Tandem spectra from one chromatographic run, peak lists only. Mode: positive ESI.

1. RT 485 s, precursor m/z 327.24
(155.11,5)
(161.24,5)
(163.15,6)
(189.01,6)
(232.62,5)
(237.16,6)
(273.01,5)
(279.23,12)
(290.57,5)
(294.60,6)
(297.08,5)
(303.73,5)
(325.27,16)
(327.23,100)

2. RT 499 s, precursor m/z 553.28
(178.09,7)
(179.08,7)
(226.95,15)
(227.02,8)
(230.12,8)
(239.13,8)
(278.89,7)
(288.93,9)
(292.89,8)
(294.94,8)
(414.87,13)
(455.94,7)
(531.57,7)
(553.26,100)

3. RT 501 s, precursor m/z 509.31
(93.67,10)
(135.06,10)
(143.05,10)
(259.09,10)
(314.87,8)
(367.26,9)
(408.87,8)
(474.30,11)
(507.27,9)
(507.29,17)
(507.38,10)
(507.54,9)
(509.29,100)
(509.55,19)

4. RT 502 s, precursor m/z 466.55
(169.19,9)
(256.17,8)
(256.91,9)
(267.32,9)
(327.37,11)
(330.92,9)
(365.86,8)
(366.39,9)
(376.82,9)
(422.58,9)
(435.27,8)
(464.42,9)
(466.53,100)
(466.83,10)

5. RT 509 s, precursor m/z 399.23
(105.07,1)
(108.38,2)
(156.14,2)
(156.35,1)
(192.12,2)
(194.96,1)
(211.86,1)
(233.02,1)
(305.89,1)
(313.13,2)
(336.26,2)
(364.36,2)
(397.30,2)
(399.21,100)

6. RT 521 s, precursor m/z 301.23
(65.10,6)
(67.24,4)
(160.09,4)
(204.71,5)
(215.10,4)
(238.23,9)
(240.24,9)
(247.62,4)
(257.25,13)
(258.25,44)
(259.25,8)
(275.26,4)
(276.26,8)
(301.21,100)

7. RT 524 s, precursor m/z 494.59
(209.09,8)
(242.17,9)
(254.13,8)
(288.92,9)
(304.46,11)
(369.19,8)
(380.59,8)
(393.16,9)
(424.90,8)
(430.38,10)
(476.83,11)
(492.55,14)
(494.56,100)
(494.76,11)

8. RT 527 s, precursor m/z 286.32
(86.31,5)
(137.09,4)
(144.93,3)
(150.06,3)
(161.13,3)
(207.62,3)
(235.14,3)
(261.96,3)
(269.23,3)
(284.15,3)
(284.30,14)
(284.34,3)
(286.31,100)
(286.72,3)

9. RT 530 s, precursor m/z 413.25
(119.09,2)
(165.99,2)
(250.21,1)
(272.74,1)
(301.21,2)
(320.82,1)
(325.27,2)
(341.23,1)
(371.17,2)
(389.21,1)
(409.48,1)
(411.29,2)
(413.23,100)
(413.32,2)

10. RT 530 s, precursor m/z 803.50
(226.95,10)
(344.39,7)
(371.16,8)
(413.07,6)
(413.23,100)
(414.23,34)
(415.22,14)
(417.23,6)
(418.75,6)
(492.82,6)
(498.91,6)
(532.10,7)
(667.19,7)
(741.64,6)

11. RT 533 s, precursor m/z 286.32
(50.35,6)
(102.10,6)
(110.11,5)
(140.12,6)
(151.49,7)
(157.12,6)
(163.15,7)
(179.17,8)
(185.19,6)
(186.15,5)
(248.24,11)
(284.29,63)
(286.31,100)
(286.36,6)

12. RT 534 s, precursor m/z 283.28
(107.08,27)
(111.12,28)
(115.08,48)
(149.13,31)
(150.14,43)
(153.13,26)
(182.16,28)
(185.15,36)
(192.18,28)
(222.75,25)
(223.20,29)
(247.24,100)
(265.25,70)
(268.30,43)

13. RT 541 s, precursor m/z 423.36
(115.05,5)
(147.01,5)
(200.96,5)
(216.92,4)
(222.90,7)
(232.90,5)
(257.19,6)
(288.92,8)
(312.37,4)
(313.20,11)
(384.98,5)
(418.17,6)
(421.34,9)
(423.35,100)

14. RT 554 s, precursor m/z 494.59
(158.96,8)
(226.95,5)
(270.32,6)
(284.13,5)
(316.23,5)
(381.29,6)
(430.28,6)
(458.41,6)
(491.49,9)
(492.55,6)
(492.99,5)
(494.57,100)
(494.65,5)
(494.98,6)

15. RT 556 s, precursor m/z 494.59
(211.40,6)
(226.95,9)
(249.15,5)
(263.13,6)
(288.92,15)
(298.80,6)
(343.18,5)
(362.28,6)
(362.93,6)
(412.21,5)
(424.90,6)
(491.49,8)
(492.55,14)
(494.57,100)

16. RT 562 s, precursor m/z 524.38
(120.00,8)
(158.96,8)
(163.09,7)
(275.91,8)
(277.14,8)
(286.31,9)
(327.20,9)
(388.86,9)
(397.02,7)
(478.88,8)
(522.59,100)
(524.25,11)
(524.36,58)
(524.60,20)

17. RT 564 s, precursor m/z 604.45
(158.97,11)
(171.07,9)
(226.95,12)
(250.01,16)
(263.13,11)
(300.16,10)
(334.95,9)
(445.29,10)
(484.06,9)
(553.51,9)
(566.88,9)
(585.45,9)
(601.88,10)
(604.42,100)

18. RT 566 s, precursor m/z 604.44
(150.73,6)
(201.87,7)
(226.95,6)
(245.94,7)
(253.17,7)
(255.13,6)
(265.98,9)
(290.17,6)
(329.11,8)
(335.33,7)
(429.17,6)
(584.34,8)
(602.47,7)
(604.42,100)

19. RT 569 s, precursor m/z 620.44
(226.95,13)
(236.90,6)
(243.65,8)
(299.98,6)
(309.27,6)
(483.29,6)
(498.91,6)
(617.44,10)
(617.93,7)
(618.43,10)
(618.45,11)
(620.06,6)
(620.18,6)
(620.41,100)

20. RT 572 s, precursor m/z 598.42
(221.64,7)
(226.95,12)
(243.16,8)
(329.04,7)
(358.77,8)
(363.35,7)
(381.79,7)
(430.92,14)
(497.36,7)
(568.85,8)
(572.87,10)
(595.92,11)
(596.43,13)
(598.40,100)

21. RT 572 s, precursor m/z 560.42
(192.18,8)
(226.95,9)
(251.17,10)
(279.19,8)
(288.92,9)
(310.87,8)
(319.08,8)
(326.90,8)
(392.25,8)
(425.31,8)
(493.33,9)
(516.38,11)
(560.39,100)
(560.81,9)

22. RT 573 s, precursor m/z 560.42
(75.87,7)
(90.90,7)
(230.13,7)
(235.14,9)
(288.92,10)
(333.23,7)
(378.84,7)
(424.90,9)
(482.33,8)
(520.96,7)
(524.35,7)
(524.86,8)
(558.02,8)
(560.39,100)

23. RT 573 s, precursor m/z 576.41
(158.97,11)
(169.21,10)
(226.95,17)
(243.16,11)
(250.09,10)
(371.17,15)
(440.22,9)
(530.50,14)
(565.88,10)
(573.40,10)
(574.37,9)
(574.41,10)
(576.15,11)
(576.38,100)

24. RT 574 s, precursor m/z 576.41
(210.12,6)
(226.95,7)
(228.17,6)
(251.12,6)
(306.89,11)
(308.88,5)
(380.80,5)
(508.29,5)
(532.53,5)
(565.89,16)
(573.39,7)
(574.41,16)
(576.04,6)
(576.39,100)

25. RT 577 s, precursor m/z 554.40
(158.96,7)
(276.15,6)
(281.90,6)
(283.93,6)
(418.24,7)
(521.37,6)
(551.42,9)
(551.64,10)
(551.89,6)
(552.40,13)
(552.63,7)
(554.37,100)
(554.44,10)
(554.59,7)

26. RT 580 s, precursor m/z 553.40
(177.11,9)
(372.36,10)
(373.73,11)
(380.78,12)
(416.89,11)
(421.23,10)
(485.10,12)
(525.35,9)
(543.40,11)
(550.62,16)
(551.36,10)
(553.30,12)
(553.38,100)
(553.66,9)

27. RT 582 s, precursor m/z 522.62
(133.09,7)
(210.11,6)
(233.24,7)
(315.12,7)
(373.21,6)
(381.59,9)
(385.22,6)
(395.23,6)
(447.42,6)
(458.84,6)
(465.51,6)
(484.41,6)
(521.09,7)
(522.59,100)

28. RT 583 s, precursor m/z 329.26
(50.77,6)
(59.99,6)
(136.11,6)
(138.13,6)
(158.32,5)
(285.28,7)
(286.28,20)
(293.23,5)
(295.22,6)
(303.28,4)
(304.29,5)
(329.17,5)
(329.24,100)
(329.33,4)

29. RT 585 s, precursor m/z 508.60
(184.89,29)
(228.24,18)
(254.13,23)
(258.28,20)
(264.23,20)
(270.32,20)
(285.31,18)
(319.15,23)
(359.27,19)
(413.26,22)
(431.23,20)
(439.21,20)
(499.85,19)
(508.58,100)

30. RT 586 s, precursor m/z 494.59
(144.07,5)
(220.96,5)
(223.16,5)
(226.95,10)
(242.29,5)
(270.32,8)
(275.20,5)
(286.31,6)
(288.92,10)
(362.92,6)
(492.30,5)
(492.56,7)
(494.31,6)
(494.57,100)

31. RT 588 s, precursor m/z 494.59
(158.96,8)
(226.95,7)
(258.97,6)
(288.92,7)
(358.97,6)
(362.92,6)
(428.19,7)
(429.38,7)
(447.79,7)
(460.27,6)
(490.91,7)
(491.48,6)
(492.55,12)
(494.57,100)

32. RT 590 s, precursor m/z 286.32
(63.35,3)
(103.08,3)
(113.14,3)
(129.10,3)
(201.18,4)
(220.94,5)
(226.09,3)
(240.23,4)
(243.88,3)
(268.30,3)
(284.29,11)
(284.33,6)
(286.21,3)
(286.31,100)

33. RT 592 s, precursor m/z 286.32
(67.01,8)
(78.44,8)
(107.32,7)
(143.13,7)
(144.10,7)
(162.95,7)
(164.08,7)
(215.89,7)
(217.12,6)
(226.95,10)
(240.54,7)
(281.89,7)
(284.29,35)
(286.31,100)

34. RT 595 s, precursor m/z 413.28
(109.10,4)
(210.39,5)
(271.03,5)
(278.90,4)
(323.23,5)
(360.82,4)
(371.16,7)
(410.47,19)
(410.76,5)
(411.31,12)
(411.48,16)
(411.56,4)
(413.26,100)
(413.48,4)

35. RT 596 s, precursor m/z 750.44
(226.95,4)
(653.31,3)
(693.35,7)
(694.35,2)
(695.35,3)
(709.38,100)
(710.38,51)
(710.52,3)
(711.38,70)
(711.48,3)
(712.38,19)
(713.38,3)
(748.53,2)
(750.41,5)

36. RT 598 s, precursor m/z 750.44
(158.97,2)
(226.95,4)
(413.26,2)
(498.89,2)
(632.42,2)
(693.35,5)
(709.28,2)
(709.38,100)
(710.38,58)
(711.38,65)
(711.51,2)
(712.38,24)
(713.38,5)
(750.40,4)

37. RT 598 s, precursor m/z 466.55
(158.96,7)
(183.06,6)
(210.78,6)
(242.28,12)
(259.05,5)
(329.23,5)
(341.20,6)
(358.15,7)
(418.76,5)
(464.20,6)
(464.28,7)
(466.31,26)
(466.54,100)
(466.82,14)

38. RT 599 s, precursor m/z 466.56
(129.99,3)
(135.05,3)
(162.89,4)
(203.87,3)
(216.92,3)
(226.95,4)
(254.83,3)
(419.24,4)
(455.33,4)
(463.23,3)
(464.27,4)
(466.32,17)
(466.53,100)
(466.82,16)

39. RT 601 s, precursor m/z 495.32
(78.39,1)
(81.61,1)
(158.96,3)
(226.95,8)
(239.03,1)
(287.44,1)
(288.92,2)
(294.94,2)
(336.91,1)
(362.93,2)
(455.92,1)
(493.55,2)
(495.30,100)
(495.57,19)

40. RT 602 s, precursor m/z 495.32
(130.16,2)
(169.42,1)
(226.95,15)
(288.92,3)
(294.94,3)
(362.92,3)
(413.26,2)
(413.40,2)
(459.80,2)
(489.81,1)
(492.55,2)
(495.30,100)
(495.57,15)
(495.66,2)

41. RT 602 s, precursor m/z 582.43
(132.36,7)
(138.44,6)
(203.04,5)
(226.95,15)
(297.21,5)
(378.89,5)
(407.34,5)
(413.27,5)
(446.89,7)
(451.38,9)
(510.57,5)
(579.93,6)
(582.40,100)
(582.52,5)

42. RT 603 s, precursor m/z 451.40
(134.99,4)
(139.07,5)
(158.96,4)
(222.22,4)
(229.22,3)
(252.10,5)
(390.84,5)
(407.33,4)
(413.26,21)
(430.28,4)
(449.24,5)
(449.33,6)
(451.21,6)
(451.38,100)

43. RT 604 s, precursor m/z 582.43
(158.96,4)
(201.14,3)
(226.96,4)
(242.93,4)
(243.17,3)
(323.70,3)
(400.90,5)
(449.04,4)
(450.84,4)
(514.80,4)
(571.92,4)
(578.86,4)
(580.41,5)
(582.40,100)

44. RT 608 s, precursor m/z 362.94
(61.12,8)
(158.96,93)
(198.00,8)
(226.95,100)
(235.99,8)
(294.98,9)
(341.93,8)
(346.19,8)
(361.15,14)
(361.20,8)
(361.33,11)
(362.70,9)
(363.16,25)
(363.31,8)

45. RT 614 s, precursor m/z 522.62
(252.88,9)
(254.28,6)
(386.19,5)
(407.89,6)
(425.77,6)
(429.26,6)
(452.85,6)
(488.33,6)
(507.54,6)
(519.31,6)
(520.32,7)
(520.58,7)
(522.59,100)
(522.69,7)

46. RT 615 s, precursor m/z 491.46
(97.79,58)
(242.28,78)
(275.16,70)
(285.08,69)
(288.92,63)
(297.08,71)
(352.97,77)
(364.35,59)
(426.26,60)
(435.39,70)
(474.24,60)
(474.30,62)
(489.80,70)
(491.44,100)

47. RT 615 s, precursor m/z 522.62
(184.89,9)
(201.54,4)
(226.95,5)
(250.09,6)
(270.32,9)
(320.86,7)
(361.32,5)
(385.18,8)
(388.85,9)
(425.82,6)
(455.44,5)
(481.28,5)
(520.58,7)
(522.59,100)

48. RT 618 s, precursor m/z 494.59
(158.96,4)
(226.95,15)
(288.92,5)
(289.91,3)
(351.18,3)
(356.93,2)
(362.93,4)
(386.78,2)
(453.11,2)
(491.44,3)
(492.32,3)
(492.54,3)
(494.33,4)
(494.56,100)

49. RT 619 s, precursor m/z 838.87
(200.96,12)
(226.95,100)
(229.46,9)
(362.93,26)
(387.22,10)
(430.91,15)
(498.90,12)
(563.72,9)
(566.88,26)
(634.87,12)
(635.88,9)
(702.87,17)
(770.85,19)
(838.83,12)

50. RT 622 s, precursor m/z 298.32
(174.04,6)
(184.88,7)
(204.46,8)
(225.23,5)
(240.23,8)
(253.17,5)
(258.28,5)
(274.46,9)
(298.31,100)

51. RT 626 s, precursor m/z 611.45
(122.11,3)
(185.14,3)
(226.95,4)
(270.98,3)
(404.92,4)
(569.06,3)
(576.87,3)
(607.32,3)
(608.88,3)
(609.09,8)
(609.43,4)
(609.71,3)
(611.42,100)
(611.51,4)

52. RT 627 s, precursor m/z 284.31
(46.11,2)
(95.05,3)
(101.83,2)
(109.10,2)
(171.12,2)
(216.92,2)
(220.98,2)
(239.16,2)
(240.64,2)
(243.88,3)
(266.28,5)
(269.30,2)
(279.77,2)
(284.29,100)

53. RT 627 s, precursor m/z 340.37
(184.89,5)
(226.95,5)
(260.11,7)
(260.99,7)
(270.31,6)
(271.11,5)
(304.29,6)
(321.31,4)
(329.40,8)
(338.34,14)
(340.17,7)
(340.20,6)
(340.30,7)
(340.36,100)

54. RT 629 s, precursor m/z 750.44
(226.95,3)
(242.93,1)
(362.92,1)
(430.91,2)
(693.34,4)
(694.36,2)
(695.34,1)
(709.38,100)
(710.38,45)
(711.38,46)
(712.38,21)
(713.38,4)
(746.85,1)
(750.40,2)

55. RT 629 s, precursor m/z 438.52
(48.28,11)
(158.96,9)
(176.05,13)
(237.18,9)
(240.27,10)
(243.29,9)
(301.04,10)
(301.18,8)
(406.22,13)
(406.73,11)
(436.27,8)
(438.23,14)
(438.27,8)
(438.50,100)

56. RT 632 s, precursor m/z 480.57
(147.11,8)
(170.19,9)
(174.93,7)
(256.26,8)
(256.30,7)
(283.54,7)
(340.48,7)
(352.92,7)
(381.30,8)
(412.12,7)
(437.04,8)
(441.30,13)
(472.45,7)
(480.55,100)

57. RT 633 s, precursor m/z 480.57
(151.03,6)
(175.12,7)
(208.13,8)
(243.29,8)
(304.39,7)
(343.13,7)
(344.13,6)
(346.90,7)
(441.29,7)
(444.32,6)
(447.07,6)
(460.47,6)
(478.17,6)
(480.54,100)

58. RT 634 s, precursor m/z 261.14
(66.56,8)
(78.19,8)
(92.85,13)
(107.23,9)
(144.35,11)
(178.99,17)
(190.98,13)
(208.14,8)
(219.09,8)
(230.95,9)
(249.78,9)
(259.03,10)
(259.28,12)
(261.13,100)

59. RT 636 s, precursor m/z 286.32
(85.44,7)
(92.26,5)
(138.18,5)
(145.69,5)
(163.16,5)
(169.77,6)
(174.84,6)
(186.10,5)
(220.94,9)
(242.25,5)
(261.15,4)
(284.29,80)
(284.33,15)
(286.31,100)

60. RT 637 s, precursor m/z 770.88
(158.96,17)
(217.75,12)
(226.95,100)
(362.93,43)
(430.91,23)
(448.80,11)
(459.13,11)
(498.90,27)
(510.88,15)
(566.89,30)
(634.88,14)
(635.86,15)
(702.86,19)
(770.86,23)

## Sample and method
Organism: Cyanobacteria
MS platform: maXis
Preparation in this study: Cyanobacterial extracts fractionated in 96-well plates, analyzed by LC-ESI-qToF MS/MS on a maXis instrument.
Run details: method: LC-ESI-qToF MS/MS, maXis
Dataset: Cyanobacteria
